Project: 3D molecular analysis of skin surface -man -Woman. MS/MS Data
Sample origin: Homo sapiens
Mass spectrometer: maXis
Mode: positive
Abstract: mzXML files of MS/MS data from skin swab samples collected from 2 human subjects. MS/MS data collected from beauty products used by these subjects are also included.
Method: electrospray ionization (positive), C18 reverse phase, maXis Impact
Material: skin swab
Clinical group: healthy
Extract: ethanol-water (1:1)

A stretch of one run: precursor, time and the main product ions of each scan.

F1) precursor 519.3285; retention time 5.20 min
  519.3278;100
  517.2858;31
  375.2643;21
  397.2140;19
  311.2905;19
  494.7246;19
  107.0158;18
  421.2119;18
  283.1576;18
  501.3206;17
  297.6805;16
  305.1650;16
  403.1898;16
  502.3257;16
  273.1826;15
  293.1648;15
  313.9474;15
  469.1829;15
  177.1284;15
  316.2793;15
  337.1535;15
  344.2032;15
  445.1911;15
  429.7183;14
  503.3482;14
  351.1691;14
  225.1509;14
  255.1600;14
  309.2010;14
  329.1757;14
  375.2103;14
  433.2304;14
  514.5306;14
  264.1236;13
  435.2648;13
  476.0931;13

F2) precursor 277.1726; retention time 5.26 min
  277.1750;100
  93.0959;56
  125.0590;44
  217.0334;38
  231.1273;38
  214.1228;34
  101.0500;33
  189.1260;32
  275.1501;32
  139.0377;31
  163.1206;31
  275.0808;31
  99.9864;30
  270.7505;28
  110.0451;19
  170.9607;18
  235.0471;17
  250.9522;13
  107.0611;11
  257.2372;9

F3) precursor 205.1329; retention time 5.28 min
  185.1618;100
  135.0559;77
  203.0568;65
  203.1845;65
  121.0585;61
  170.0071;59
  178.1193;46
  138.0749;32

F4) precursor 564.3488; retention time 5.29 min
  389.2419;100
  510.3635;95
  562.3414;92
  323.8855;79
  175.0790;77
  514.2512;77
  524.2153;77
  181.1189;76
  405.2076;76
  330.1662;73
  417.2431;73
  561.3274;73
  173.0963;69
  295.1484;69
  200.9607;68
  217.0806;68
  337.1063;66
  480.9875;66
  364.1931;65
  562.8342;65
  156.0906;63
  197.0914;63
  381.0626;63
  469.7483;63
  515.9316;61
  279.0699;60
  536.1766;60
  545.2849;60
  161.0985;58
  179.0516;58
  180.1292;58
  193.8385;58
  292.1981;58
  294.1747;58
  328.1260;58
  345.2012;58

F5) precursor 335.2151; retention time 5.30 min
  335.2177;100
  333.2027;30
  333.1623;15
  201.1358;12
  107.0860;12
  314.2054;11
  315.2047;10
  179.1104;10
  333.2986;9
  167.9942;8
  325.1909;8
  164.1189;8
  259.1725;8
  269.1387;8
  204.0196;7
  234.1878;7
  314.0467;7
  277.0489;7
  293.1721;7
  319.2210;7
  224.1638;6
  295.1281;6
  158.8330;5
  155.1026;5
  333.0733;5
  128.9440;3

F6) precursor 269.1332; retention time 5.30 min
  269.1328;100
  129.1226;39
  249.1209;32
  250.1965;30
  200.0618;28
  97.0196;27
  163.1107;27
  231.1337;26
  267.1506;26
  224.2384;26
  135.1115;20
  234.1604;18
  221.0991;17
  265.9256;15

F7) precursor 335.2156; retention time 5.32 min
  335.2205;100
  333.1778;14
  205.9229;10
  315.2043;10
  333.2027;10
  293.1854;9
  295.1175;9
  219.0615;8
  317.1768;8
  316.2861;8
  251.2362;7
  205.1553;7
  303.0861;7
  269.1286;7
  223.1040;6
  281.1084;6
  159.8932;6
  297.7115;6
  277.1844;5
  226.9585;4
  225.0824;4

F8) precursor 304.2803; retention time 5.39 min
  256.2581;100
  302.1479;97
  133.1108;54
  122.0811;51
  207.0642;51
  209.0451;51
  265.8508;50
  287.1575;50
  209.1890;46
  279.0301;42
  147.8376;41
  156.9971;40
  218.1199;40
  246.0891;38
  282.1841;38
  120.0859;37
  148.9991;37
  211.0932;36
  264.1595;36
  299.9206;36
  196.0673;35
  221.1522;35
  256.9406;35
  272.1411;35
  168.9552;34
  195.0653;34
  272.3020;34
  287.2789;34
  163.1411;33
  257.2630;33
  224.9153;32

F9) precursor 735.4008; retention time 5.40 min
  592.2941;100
  481.2233;93
  592.3407;86
  714.3569;81
  141.0942;80
  545.7034;78
  227.1236;75
  349.2104;75
  247.0549;71
  126.0963;69
  449.2577;69
  521.2756;69
  565.3634;68
  720.4502;68
  333.2112;66
  392.2084;66
  233.1198;63
  383.2065;63
  727.8200;61
  222.0648;59
  405.2077;59
  419.2173;59
  663.4110;59
  395.1188;58
  524.2792;58
  583.3265;58
  213.1252;56
  272.1805;56
  399.2401;56
  469.0800;56
  501.3568;56
  535.0850;56
  696.3740;56
  293.1515;54
  473.2621;54
  591.3046;54

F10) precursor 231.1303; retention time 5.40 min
  211.1424;100
  177.1684;93
  229.2744;89
  229.1920;71

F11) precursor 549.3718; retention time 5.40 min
  547.3224;100
  343.1925;50
  521.3165;50
  251.1701;49
  237.1423;48
  377.2298;45
  531.3576;44
  119.0869;43
  417.2391;42
  321.2011;41
  371.1965;40
  465.2823;40
  303.0793;39
  310.7713;39
  325.2087;39
  393.2457;39
  405.1757;38
  186.8122;37
  357.0949;37
  528.3384;37
  150.1017;36
  289.1813;36
  324.1436;36
  547.2642;36
  455.2087;35
  227.1656;34
  338.1011;34
  459.3073;34
  514.2920;34
  239.8225;33
  406.6513;33
  517.0535;33
  547.2328;33
  549.3639;33
  202.8896;31
  356.2115;29

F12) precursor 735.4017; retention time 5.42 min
  256.9090;100
  265.1700;90
  673.2704;80
  733.4363;77
  147.1175;75
  277.1948;75
  335.2128;75
  295.1727;74
  395.2102;74
  407.2018;74
  316.2835;72
  351.2184;70
  191.1023;69
  324.2299;69
  585.3237;69
  731.7996;69
  415.2417;67
  427.1527;67
  448.2420;67
  539.3019;67
  593.3154;67
  733.8902;67
  326.0099;64
  406.1983;64
  715.4404;62
  731.3098;62
  390.2404;61
  407.2460;61
  410.1431;61
  504.1510;61
  349.1587;59
  584.1830;59
  381.2379;57
  551.3116;57
  675.4102;57
  422.2184;56
